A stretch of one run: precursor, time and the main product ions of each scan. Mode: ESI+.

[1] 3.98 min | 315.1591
130.0401	8
143.0496	71
144.0564	12
146.0368	7
156.0586	29
159.0695	18
171.0706	14
182.0404	26
188.0509	17
198.1090	16
200.0522	100
201.0555	13
201.0835	10
213.0844	8
217.0807	11
227.1365	9
228.0496	26
228.0855	8
238.1078	7
256.1184	20
259.0934	70
260.0965	8

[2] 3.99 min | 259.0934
130.0404	3
142.0423	11
143.0493	100
144.0540	10
154.0429	5
156.0584	28
157.0622	4
171.0702	4
173.0861	3
200.0524	19
201.0547	3
217.0804	2
259.0944	4

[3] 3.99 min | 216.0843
91.0248	7
115.0275	9
117.0311	18
118.0372	9
128.0340	12
130.0401	75
131.0454	7
142.0419	8
143.0610	17
144.0211	7
144.0593	10
146.0379	11
154.0434	13
155.0498	21
156.0229	25
156.0582	23
157.0669	9
170.0761	34
171.0816	9
174.0346	100
175.0362	9
198.0717	19

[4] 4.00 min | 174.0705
77.0073	3
79.0232	3
91.0250	9
95.0209	3
103.0265	5
104.0218	9
105.0417	2
106.0377	6
117.0310	6
118.0392	7
127.0282	5
128.0366	39
129.0438	17
130.0403	100
131.0478	50
132.0502	3
144.0575	5
145.0429	3
146.0723	6
155.0383	11
174.0705	20

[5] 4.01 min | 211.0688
81.0390	2
105.0422	2
115.0269	5
140.0259	2
142.0410	2
166.0443	6
167.0395	18
168.0470	7
169.0547	96
170.0589	11
185.0513	7
192.0493	8
193.0566	100
194.0605	17
211.0686	80

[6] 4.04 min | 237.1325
91.0239	4
105.0423	5
109.0373	4
121.0396	3
123.0543	3
135.0563	100
136.0601	7
136.0877	5
139.0515	5
148.0518	3
149.0751	3
161.1100	3
163.0558	3
178.1021	16
181.0659	21
191.0655	3
195.1198	12
206.0676	4
209.1338	3
210.0139	3
219.0706	4
235.0698	4

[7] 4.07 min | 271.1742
95.0565	13
109.0733	9
135.0556	36
137.0315	8
139.0540	9
143.0614	7
153.0398	8
157.0786	9
168.0587	21
181.0605	25
195.0401	10
195.0734	31
196.0559	59
197.0606	9
223.0703	50
224.0678	8
241.0812	62
242.0856	13
243.0860	8
257.1130	8
269.1107	8
271.1748	100

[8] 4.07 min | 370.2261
86.0663	15
98.0320	5
127.0615	4
129.0458	2
141.0423	3
141.0787	7
143.0586	29
155.0590	3
157.0753	60
158.0764	4
169.0767	2
183.1297	13
209.1113	3
211.1267	100
212.1299	11
225.1426	28
226.1440	2
325.0934	2
326.1398	4

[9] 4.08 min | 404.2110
86.0667	12
98.0324	4
120.0552	11
143.0584	7
157.0750	13
183.1292	21
209.1094	3
211.1261	100
212.1300	11
245.1131	5
263.0677	24
281.0797	5
309.0769	3

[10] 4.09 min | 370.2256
86.0666	11
98.0327	4
107.0577	2
127.0614	4
141.0773	6
143.0579	36
147.0944	3
155.0589	3
157.0749	47
158.0775	3
169.0770	3
183.0911	3
183.1288	10
185.0488	2
198.0735	3
209.1106	6
211.1264	100
212.1304	8
225.1429	20
243.0646	4
324.1277	2
325.0904	3

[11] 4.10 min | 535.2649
86.0682	9
98.9566	10
173.0004	18
191.0610	18
193.1400	58
194.1425	10
211.1264	10
245.1744	29
247.0428	9
259.1289	34
261.2067	42
262.2112	9
271.1916	9
279.1438	13
289.2046	100
290.2068	15
345.2332	10
363.2434	55
364.2490	13
533.2621	9
533.3143	10
535.2659	16

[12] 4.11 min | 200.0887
103.0258	4
117.0309	43
118.0384	9
128.0352	3
129.0449	6
130.0405	100
131.0441	7
143.0489	4
144.0204	2
144.0573	11
155.0478	2
156.0587	27
157.0653	14
158.0380	21
167.0506	4
170.0751	6
171.0830	5
172.0912	7

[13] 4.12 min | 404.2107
86.0662	14
105.0408	6
120.0549	62
130.0256	7
131.0586	6
143.0587	10
146.0378	6
155.0585	13
157.0748	16
167.0838	5
183.1292	13
191.0626	44
209.1102	10
211.1271	93
212.1293	14
217.1124	8
245.1129	100
246.1163	14
259.1310	12
263.0789	5
309.0757	5
401.2291	6

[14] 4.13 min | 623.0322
269.9228	4
289.9321	6
331.9436	10
351.9520	5
353.9456	5
393.9640	17
413.9713	9
415.9640	10
455.9803	17
457.9767	5
475.9875	18
477.9851	32
478.9825	4
540.0042	89
541.0079	7
558.0137	23
623.0310	100

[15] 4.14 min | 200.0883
95.0322	4
95.0565	4
103.0289	6
117.0297	35
118.0415	4
119.0582	4
123.0622	3
128.0369	7
129.0445	17
130.0403	100
131.0429	13
144.0576	14
155.0439	4
156.0583	23
157.0658	8
158.0379	16
167.0524	4
168.0631	4
170.0750	10
171.0836	11
172.0909	8
183.0738	12

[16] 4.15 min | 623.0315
289.9279	4
331.9445	8
351.9532	5
393.9638	14
413.9727	8
415.9652	9
455.9832	15
475.9906	13
477.9846	27
540.0045	71
541.0091	9
558.0150	23
559.0226	4
623.0320	100

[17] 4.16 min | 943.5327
129.0296	11
140.9941	21
147.0421	16
159.0069	11
163.0381	8
177.1433	9
189.1443	8
203.1618	19
207.1561	8
215.1634	7
217.1786	13
219.1573	9
221.1735	10
233.1734	8
247.1921	11
405.3458	15
423.3560	100
424.3602	31
441.3681	100
442.3711	29
599.3937	15
600.3970	7

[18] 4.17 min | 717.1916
585.1467	3
626.1489	3
628.1479	4
639.1595	9
640.1646	3
641.1541	3
643.1565	4
644.1613	45
645.1653	17
646.1601	24
647.1623	13
648.1580	13
657.1705	33
658.1742	16
659.1686	22
660.1683	9
661.1671	12
681.1730	5
683.1620	3
699.1825	3
702.1673	4
717.1901	100

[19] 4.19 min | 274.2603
70.0332	2
71.0536	1
88.0461	8
89.0481	1
102.0633	4
106.0588	9
212.2195	2
230.2309	3
256.2485	17
257.2508	2
274.2603	100

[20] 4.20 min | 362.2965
84.0564	2
91.0245	71
92.0274	8
95.0559	3
105.0433	3
109.0740	2
110.0459	2
119.0566	2
127.0131	2
145.0285	4
185.0511	2
198.0693	3
231.0989	2
261.2106	5
270.2286	97
271.2319	13
283.0770	2
301.0877	13
302.0916	3
347.0933	2
359.2079	2
362.2961	100

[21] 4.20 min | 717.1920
421.2498	4
585.1483	4
626.1509	5
628.1454	4
629.1536	4
639.1588	10
640.1554	4
641.1583	5
644.1613	47
645.1660	21
646.1592	33
647.1621	14
648.1571	17
657.1696	39
658.1718	14
659.1677	23
660.1697	9
661.1640	13
681.1725	4
699.1815	4
702.1736	4
717.1918	100

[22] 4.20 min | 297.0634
69.0386	5
95.0552	6
105.0419	5
106.0357	4
123.0548	4
136.0522	5
151.9851	5
168.0422	4
183.0670	4
184.0346	5
224.0306	5
225.0358	5
235.0721	7
236.0760	4
239.0593	6
253.0304	5
254.0421	6
281.0302	4
281.0950	4
282.0397	100
283.0425	10
297.0639	38

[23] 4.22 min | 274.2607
70.0324	5
71.0538	1
84.0500	1
86.0656	1
88.0460	15
96.9993	1
102.0640	5
106.0360	1
106.0591	12
123.0558	1
155.0506	1
175.1005	1
212.2208	2
213.0983	1
225.0326	1
229.0246	1
230.2317	5
231.0744	1
247.1089	1
256.2496	22
257.2495	3
274.2600	100

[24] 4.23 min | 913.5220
129.0301	10
140.9944	16
147.0425	12
159.0070	9
177.1437	7
189.1449	6
201.1461	6
203.1608	13
215.1623	6
217.1775	12
219.1574	6
221.1739	8
225.0579	5
247.1917	9
279.0944	7
405.3458	9
423.3559	90
424.3585	27
441.3665	100
442.3701	30
599.3943	16
600.3974	7

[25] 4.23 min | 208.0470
91.0246	4
104.0216	6
105.0404	2
117.0307	5
118.0394	4
128.0371	11
130.0406	57
131.0442	9
133.0282	3
143.0586	4
144.0576	27
145.0648	39
146.0681	6
160.0905	7
163.9932	5
173.0629	18
174.0656	3
179.0205	2
188.0873	100
189.0902	22
208.0479	3

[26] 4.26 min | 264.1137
119.0612	8
133.0405	8
135.0572	40
137.0377	11
147.0569	12
148.0396	22
149.0722	11
151.0507	7
161.0741	14
163.0520	10
166.0515	9
179.0186	20
180.0239	6
181.0214	13
193.0677	14
196.0460	100
197.0465	7
207.0847	7
208.0474	59
209.0495	9
249.1320	11
262.1288	7

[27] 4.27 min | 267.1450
93.0406	13
105.0419	15
119.0589	19
121.0369	10
133.0767	21
135.0558	100
137.0353	29
143.0609	12
147.0568	33
149.0730	34
151.0524	19
161.0738	35
163.0534	13
165.0711	12
171.0962	10
175.1286	11
181.0665	26
189.1064	12
193.0657	24
203.1237	24
207.0838	14
249.1334	21

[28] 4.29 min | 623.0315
289.9296	4
331.9425	7
351.9512	4
393.9631	12
395.9626	4
413.9730	7
415.9656	8
455.9842	11
457.9753	5
475.9884	13
477.9861	25
478.9888	4
540.0034	66
541.0045	7
558.0145	20
621.3828	7
623.0319	100

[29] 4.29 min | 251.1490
91.0240	3
105.0421	4
107.0582	7
123.0531	2
131.0611	4
133.0402	9
133.0751	3
135.0560	100
136.0590	7
137.0352	3
139.0516	3
145.0778	4
147.0909	2
149.0750	3
151.0522	4
161.0746	7
179.0500	19
180.0544	3
181.0648	28
196.0416	6
209.1350	2
231.1593	4

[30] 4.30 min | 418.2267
86.0667	3
91.0254	4
120.0539	14
141.0784	3
155.0584	7
157.0750	28
158.0803	2
163.0639	4
166.0652	2
175.0646	12
186.0869	2
191.0618	100
192.0661	9
203.0641	2
221.0753	4
223.1260	5
225.1430	18
226.1445	3
259.1293	64
260.1338	10
415.2930	3
418.2260	2

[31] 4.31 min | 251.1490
91.0241	4
95.0564	3
105.0424	4
107.0571	4
119.0596	5
131.0596	3
133.0423	4
133.0775	4
135.0559	100
136.0600	9
139.0519	4
149.0739	3
151.0544	3
161.0762	3
179.0505	5
181.0656	27
182.0684	3
191.1207	3
196.0394	3
209.1340	14
223.1527	5
251.1486	5

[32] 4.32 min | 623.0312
289.9318	6
290.9139	4
331.9415	7
351.9511	5
393.9650	13
413.9701	10
415.9657	10
455.9822	15
457.9766	7
475.9891	14
477.9863	19
478.9869	4
540.0040	72
541.0055	8
558.0160	25
623.0312	100

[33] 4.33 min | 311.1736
111.0169	11
125.0341	6
135.0201	2
153.0318	21
163.0891	3
181.0280	4
181.1030	8
185.0509	3
191.0878	15
193.0682	2
209.0990	100
210.1025	11
219.0833	2
237.0963	15
238.1012	3
266.1137	3

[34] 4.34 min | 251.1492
91.0243	3
93.0410	4
95.0563	4
107.0574	4
109.0746	4
121.0396	5
123.0533	3
125.0335	3
135.0561	100
136.0595	7
137.0715	5
139.0524	6
149.0734	5
149.1118	4
151.0523	3
181.0650	24
181.1368	3
191.1235	4
207.1568	3
209.1361	15
223.1520	7
251.1519	6

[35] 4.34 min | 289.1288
70.0326	14
71.0532	6
88.0459	46
91.0255	8
104.0436	7
106.0592	100
109.0735	8
110.0451	10
117.0418	12
133.0753	7
137.9937	7
147.0926	8
151.0887	7
156.0545	7
158.0545	8
165.0699	9
186.0705	15
224.2189	8
229.1025	7
242.2313	21
262.0866	9
289.1251	16

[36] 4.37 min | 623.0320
331.9414	6
351.9501	5
353.9473	4
393.9650	17
413.9691	8
415.9663	11
455.9834	12
457.9785	5
475.9883	10
477.9846	30
540.0029	74
541.0092	9
558.0156	22
623.0305	100

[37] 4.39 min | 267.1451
105.0422	16
107.0582	13
119.0592	22
133.0769	17
135.0560	100
137.0353	24
147.0570	31
149.0730	17
151.0524	18
161.0745	40
161.1111	10
165.0686	10
171.0939	12
175.1274	13
181.0656	32
189.1076	19
193.0660	44
194.0724	14
203.1246	36
207.0830	15
231.1210	11
249.1329	23

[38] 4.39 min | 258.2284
81.0399	10
83.0560	7
87.0526	6
109.0391	21
111.0527	15
127.0482	10
135.0634	6
135.0939	18
145.0436	6
153.1046	9
155.0490	14
157.0559	34
175.0690	7
175.0982	6
181.1009	78
182.1069	9
198.0755	9
211.0692	57
212.0751	14
212.2198	100
213.2232	11
217.0631	7

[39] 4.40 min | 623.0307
289.9305	4
290.9127	3
307.1397	9
331.9434	6
347.2102	7
351.9503	5
393.9628	11
413.9682	8
415.9655	10
455.9790	14
475.9884	19
476.1755	4
477.9848	25
540.0038	77
541.0060	9
558.0162	22
621.4177	34
623.0312	100

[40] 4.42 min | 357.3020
84.0507	79
85.0541	4
95.0563	11
105.0439	5
109.0740	6
114.0271	8
129.0781	53
130.0613	100
131.0642	15
137.1063	6
145.0255	9
147.0901	38
149.1089	4
157.0095	6
195.0310	5
198.0714	9
221.0739	5
249.0789	5
285.0942	5
310.1326	8
313.1214	7
357.3013	19

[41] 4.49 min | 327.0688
111.9580	4
129.9710	3
156.0220	2
170.0750	10
198.0726	100
199.0760	11

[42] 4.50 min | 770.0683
86.0660	62
102.0278	14
129.0428	14
132.0763	17
147.0538	32
189.1044	42
199.1629	22
227.1610	14
240.0824	41
241.0704	28
258.0940	100
259.0970	12
343.1317	10
371.1328	15
437.2000	11
515.3265	10
553.7281	10
619.2699	14
628.4140	27
715.4473	49
716.4490	32
736.2889	11

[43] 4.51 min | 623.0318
289.9290	6
329.9482	4
331.9445	7
351.9536	6
393.9623	13
413.9699	10
415.9657	11
455.9800	16
457.9795	5
475.9890	14
477.9857	25
478.9862	5
540.0039	72
541.0043	7
558.0145	25
621.4182	7
623.0325	100

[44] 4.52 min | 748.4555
84.0504	8
129.0771	59
130.0810	4
150.0350	4
169.0757	5
179.0170	7
186.1042	84
187.1072	11
256.2491	11
276.1422	22
308.2469	6
333.1667	54
334.1698	9
388.2806	4
416.2777	4
437.1881	17
438.1920	4
475.3594	3
510.2188	3
622.4218	4
730.4448	4
748.4548	100

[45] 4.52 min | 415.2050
91.0249	3
107.0580	10
119.0595	100
120.0628	10
133.0408	3
135.0561	18

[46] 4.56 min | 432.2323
91.0243	2
107.0582	25
111.0168	4
119.0595	100
120.0630	9
129.0293	7
130.0261	3
133.0397	4
135.0558	59
136.0602	6
147.0417	4
281.1267	3

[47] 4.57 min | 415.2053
91.0249	8
107.0582	11
119.0594	100
120.0632	9
133.0418	3
135.0559	16

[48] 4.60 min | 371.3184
81.0390	3
84.0506	95
85.0548	5
85.0706	2
95.0568	6
109.0747	4
112.0499	2
129.0771	64
130.0613	100
131.0644	4
144.0427	2
147.0898	48
148.0918	3
308.2855	4
354.2893	3
371.3172	41

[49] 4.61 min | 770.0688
86.0667	35
102.0272	10
129.0404	14
132.0765	19
147.0544	11
189.1049	27
240.0802	28
241.0640	12
258.0931	51
260.1459	11
389.1408	13
437.1891	39
453.1612	13
515.3261	18
619.2659	16
628.4146	16
715.4508	37
716.4509	21
736.3196	14
767.5168	100
768.4138	11
768.5221	51

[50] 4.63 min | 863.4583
133.0365	14
190.0626	17
202.0631	17
256.2501	24
259.0893	42
277.1003	23
298.1018	19
316.1135	41
334.1231	19
355.1290	18
365.2746	15
373.1421	13
388.2812	23
391.1499	17
412.1544	17
416.2781	32
430.1645	21
448.1717	100
449.1769	20
530.3181	20
587.3472	16
845.4462	17

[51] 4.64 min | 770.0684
86.0673	60
129.0401	18
143.0950	24
147.0537	19
189.1031	54
240.0813	69
241.0674	26
243.1152	17
258.0947	100
260.1461	30
453.1626	21
515.3302	33
562.7225	22
619.2657	34
619.7750	22
628.4090	24
629.4169	17
675.8070	24
715.4477	77
716.4521	27
767.5144	52
768.4357	17

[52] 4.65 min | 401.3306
70.0327	18
97.0475	4
112.0604	14
113.0447	4
114.0754	4
115.0600	53
116.0442	46
130.0725	8
141.0419	4
158.0701	57
159.0728	5
175.0983	40
176.1010	4
242.2321	4
296.2827	5
339.2901	4
340.2749	31
341.2779	5
382.2985	19
383.3089	7
399.3257	100
401.3321	7

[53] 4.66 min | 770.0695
86.0665	98
129.0401	29
132.0789	36
147.0512	27
189.1034	72
199.1587	20
212.0821	19
240.0827	89
258.0935	100
259.0969	21
371.1327	24
389.1427	43
421.2466	26
437.1893	26
516.3315	21
619.2726	37
628.4147	41
675.8078	23
715.4447	99
716.4504	42
736.3090	28
767.5244	27

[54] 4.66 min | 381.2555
107.0583	5
109.0381	9
123.0550	45
135.0556	26
147.0925	5
149.0723	10
149.1088	6
159.0947	6
173.1119	5
175.0900	7
177.1065	10
191.1241	51
192.1270	6
193.1394	31
194.1413	5
207.1195	5
219.1201	25
261.2075	10
289.2037	100
290.2065	18
311.1727	9
381.2555	40

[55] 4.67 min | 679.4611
84.0505	2
145.0247	3
163.0403	2
181.0388	2
182.0235	1
291.1030	2
308.2483	2
337.0880	2
337.2311	2
344.0744	5
347.2082	3
353.0858	2
403.2375	2
421.2452	2
425.1018	2
434.0988	2
437.1891	5
438.1932	2
622.0248	7
677.1893	3
677.4108	6
679.4615	100

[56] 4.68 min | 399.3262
70.0340	17
84.0499	6
97.0467	8
97.0718	5
112.0603	16
114.0759	5
115.0602	62
116.0436	35
130.0718	6
133.0726	8
141.0412	7
158.0695	59
159.0721	6
175.0977	51
339.2897	8
340.2780	23
341.2796	5
365.3051	4
366.2957	6
382.2983	23
383.3063	8
399.3258	100

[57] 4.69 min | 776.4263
133.0366	13
172.0511	27
179.0172	16
190.0615	38
201.0767	12
229.0772	60
247.0897	40
256.2507	32
258.1001	18
286.1020	38
304.1135	25
308.2466	15
343.1277	29
361.1384	100
362.1421	19
365.2693	19
388.2802	16
398.2646	14
416.2788	22
437.1873	20
453.1632	13
530.3257	21

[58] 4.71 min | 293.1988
81.0392	6
107.0574	7
109.0374	14
111.0534	5
119.0593	4
123.0547	100
124.0583	7
133.0759	5
135.0566	20
137.0711	5
149.1096	4
159.0945	7
177.1073	7
179.1227	28
191.1230	4
213.0302	4
219.1210	5
237.1326	45
238.1355	6
251.1481	4
275.1859	4
293.1983	29

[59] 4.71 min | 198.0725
103.0256	5
115.0282	13
116.0305	6
127.0297	11
128.0372	87
129.0435	28
130.0407	23
141.0339	7
142.0538	8
143.0607	33
152.0380	9
153.0459	7
154.0428	100
155.0500	91
156.0215	15
156.0537	7
168.0593	25
169.0666	9
170.0749	56
171.0777	10
182.0413	4
198.0724	84

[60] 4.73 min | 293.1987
109.0378	11
123.0547	19
135.0562	9
145.0782	2
179.1226	100
180.1264	10
193.1386	3
237.1326	2
293.1985	15

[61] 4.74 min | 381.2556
81.0377	3
109.0363	5
123.0552	9
135.0565	6
145.0782	3
147.0936	3
149.0724	3
179.1216	3
181.1412	3
191.1221	5
193.1398	100
194.1422	11
219.1215	3
219.1568	6
245.1760	11
261.2069	22
262.2108	5
271.1910	3
289.2039	39
290.2058	6
307.2138	3
381.2563	15

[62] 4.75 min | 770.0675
86.0669	91
104.0277	16
129.0413	25
132.0776	20
147.0510	17
189.1050	44
199.1604	28
227.1576	18
240.0833	63
241.0671	18
258.0943	100
371.1313	20
389.1425	18
437.1918	64
479.2889	18
515.3261	39
619.2736	18
628.4102	26
715.4484	55
716.4515	26
717.4510	17
736.3067	17

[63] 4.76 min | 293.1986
81.0393	3
93.0419	3
95.0571	2
107.0209	2
109.0369	11
119.0594	3
122.0454	2
123.0553	25
135.0559	14
145.0782	3
149.0723	3
149.1114	2
159.0992	2
179.1223	100
180.1259	12
191.1233	3
192.1295	2
197.0512	2
215.0647	2
237.1324	3
275.1882	2
293.1978	14

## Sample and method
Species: Amycolatopsis sp. AA4
MS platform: impact HD
Extract: 50% methanol in water
Genome: CP024894
Method: C18 reversed phase, positive ESI, Q-TOF (impact HD)
Medium: ISP2 agar
Time: 4 days
Strain: AA4
Project: Amycolatopsis sp AA4 - small dataset
